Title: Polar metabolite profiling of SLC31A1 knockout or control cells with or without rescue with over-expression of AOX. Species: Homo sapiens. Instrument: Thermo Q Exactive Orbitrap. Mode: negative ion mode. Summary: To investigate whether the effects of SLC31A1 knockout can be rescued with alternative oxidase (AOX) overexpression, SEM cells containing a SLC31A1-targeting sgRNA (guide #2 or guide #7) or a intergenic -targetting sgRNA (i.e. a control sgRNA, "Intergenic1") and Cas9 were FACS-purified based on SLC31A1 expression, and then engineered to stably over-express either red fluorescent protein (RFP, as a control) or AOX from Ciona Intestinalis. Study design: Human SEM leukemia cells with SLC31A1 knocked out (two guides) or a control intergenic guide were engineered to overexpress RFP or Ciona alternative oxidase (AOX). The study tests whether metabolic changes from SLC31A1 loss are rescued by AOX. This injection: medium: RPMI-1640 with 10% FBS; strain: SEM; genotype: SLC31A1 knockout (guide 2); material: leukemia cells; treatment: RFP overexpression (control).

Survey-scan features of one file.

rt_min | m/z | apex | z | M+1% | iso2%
11.72 | 308.979 | 4.0e5 | 1 | 8 | -
11.72 | 511.075 | 1.0e5 | - | - | -
11.72 | 124.017 | 4.9e5 | - | - | -
11.72 | 513.091 | 4.1e5 | 1 | 28 | -
11.72 | 123.009 | 2.1e5 | - | - | -
11.72 | 233.031 | 2.0e5 | - | - | -
11.72 | 347.026 | 2.0e5 | - | - | -
11.72 | 320.063 | 1.5e5 | - | - | -
11.72 | 78.959 | 1.3e5 | - | - | -
11.72 | 261.073 | 1.2e5 | - | - | -
11.72 | 115.040 | 1.2e5 | - | - | -
11.72 | 216.909 | 9.7e4 | - | - | -
11.72 | 460.052 | 8.8e4 | - | - | -
11.72 | 215.020 | 7.9e4 | - | - | -
11.72 | 229.036 | 7.3e4 | - | - | -
11.75 | 257.982 | 1.1e6 | - | - | -
11.75 | 306.986 | 1.1e6 | 1 | 12 | -
11.75 | 423.023 | 6.2e5 | - | - | -
11.75 | 362.085 | 5.7e5 | - | - | -
11.75 | 112.988 | 2.7e5 | - | - | -
11.75 | 379.033 | 2.6e5 | - | - | -
11.75 | 153.990 | 2.3e5 | - | - | -
11.75 | 259.985 | 1.4e5 | - | - | -
11.75 | 304.983 | 1.2e5 | - | - | -
11.77 | 350.042 | 9.9e4 | - | - | -
11.77 | 214.985 | 1.3e5 | - | - | -
11.77 | 161.036 | 1.1e5 | - | - | -
11.77 | 172.025 | 1.1e5 | - | - | -
11.77 | 512.095 | 1.0e5 | - | - | -
11.77 | 449.058 | 9.7e4 | - | - | -
11.77 | 86.025 | 9.3e4 | - | - | -
11.77 | 504.931 | 7.6e4 | 1 | 16 | 22
11.77 | 157.087 | 7.5e4 | - | - | -
11.80 | 439.054 | 3.2e5 | 1 | 16 | -
11.80 | 482.962 | 2.4e5 | - | - | -
11.80 | 174.041 | 1.1e5 | - | - | -
11.80 | 121.041 | 1.0e5 | - | - | -
11.80 | 438.058 | 9.6e4 | - | - | -
11.80 | 449.094 | 7.2e4 | - | - | -
11.82 | 423.023 | 1.3e6 | - | - | -
11.82 | 425.039 | 8.1e5 | - | - | -
11.82 | 255.233 | 6.6e5 | - | - | -
11.82 | 153.990 | 5.8e5 | - | - | -
11.82 | 379.033 | 5.5e5 | - | - | -
11.82 | 351.038 | 5.2e5 | - | - | -
11.82 | 364.991 | 5.2e5 | 1 | 19 | -
11.82 | 259.985 | 4.8e5 | - | - | -
11.82 | 138.986 | 4.6e5 | - | - | -
11.82 | 391.033 | 3.4e5 | - | - | -
11.82 | 424.042 | 3.2e5 | - | - | -
11.82 | 393.048 | 2.8e5 | - | - | -
11.82 | 273.006 | 2.7e5 | - | - | -
11.82 | 177.029 | 2.6e5 | - | - | -
11.82 | 304.996 | 1.7e5 | - | - | -
11.82 | 463.987 | 1.7e5 | - | - | -
11.82 | 353.054 | 1.6e5 | - | - | -
11.82 | 233.011 | 1.5e5 | - | - | -
11.82 | 293.176 | 1.5e5 | - | - | -
11.82 | 146.046 | 1.5e5 | - | - | -
11.82 | 211.002 | 1.5e5 | - | - | -
11.82 | 362.052 | 1.4e5 | - | - | -
11.82 | 263.022 | 1.4e5 | - | - | -
11.82 | 276.987 | 1.3e5 | - | - | -
11.82 | 390.037 | 1.3e5 | - | - | -
11.82 | 305.063 | 1.3e5 | - | - | -
11.82 | 407.028 | 1.2e5 | - | - | -
11.82 | 137.998 | 1.1e5 | - | - | -
11.82 | 382.052 | 1.0e5 | - | - | -
11.82 | 291.084 | 9.8e4 | - | - | -
11.82 | 392.053 | 9.8e4 | - | - | -
11.82 | 242.176 | 8.5e4 | - | - | -
11.82 | 280.983 | 8.1e4 | - | - | -
11.82 | 260.993 | 8.0e4 | - | - | -
11.82 | 352.059 | 7.6e4 | - | - | -
11.82 | 539.070 | 7.6e4 | - | - | -
11.82 | 330.980 | 7.5e4 | - | - | -
11.82 | 362.994 | 7.5e4 | - | - | -
11.82 | 350.976 | 7.4e4 | - | - | -
11.85 | 198.060 | 5.4e5 | - | - | -
11.85 | 197.999 | 4.6e5 | - | - | -
11.85 | 107.991 | 3.5e5 | - | - | -
11.85 | 197.910 | 3.4e5 | - | - | -
11.85 | 156.996 | 2.8e5 | - | - | -
11.85 | 153.944 | 2.0e5 | - | - | -
11.85 | 351.058 | 1.8e5 | - | - | -
11.85 | 164.018 | 1.1e5 | - | - | -
11.85 | 418.963 | 9.4e4 | - | - | -
11.87 | 125.007 | 8.1e5 | - | - | -
11.87 | 87.009 | 6.7e5 | - | - | -
11.87 | 154.047 | 3.3e5 | - | - | -
11.87 | 139.994 | 2.5e5 | - | - | -
11.87 | 98.490 | 2.4e5 | - | - | -
11.87 | 168.984 | 2.2e5 | - | - | -
11.87 | 212.990 | 2.1e5 | - | - | -
11.87 | 198.017 | 1.8e5 | - | - | -
11.87 | 197.958 | 1.8e5 | - | - | -
11.87 | 419.084 | 1.4e5 | - | - | -
11.87 | 347.062 | 1.3e5 | 1 | 9 | -
11.87 | 290.968 | 1.3e5 | - | - | -
11.87 | 246.023 | 1.1e5 | - | - | -
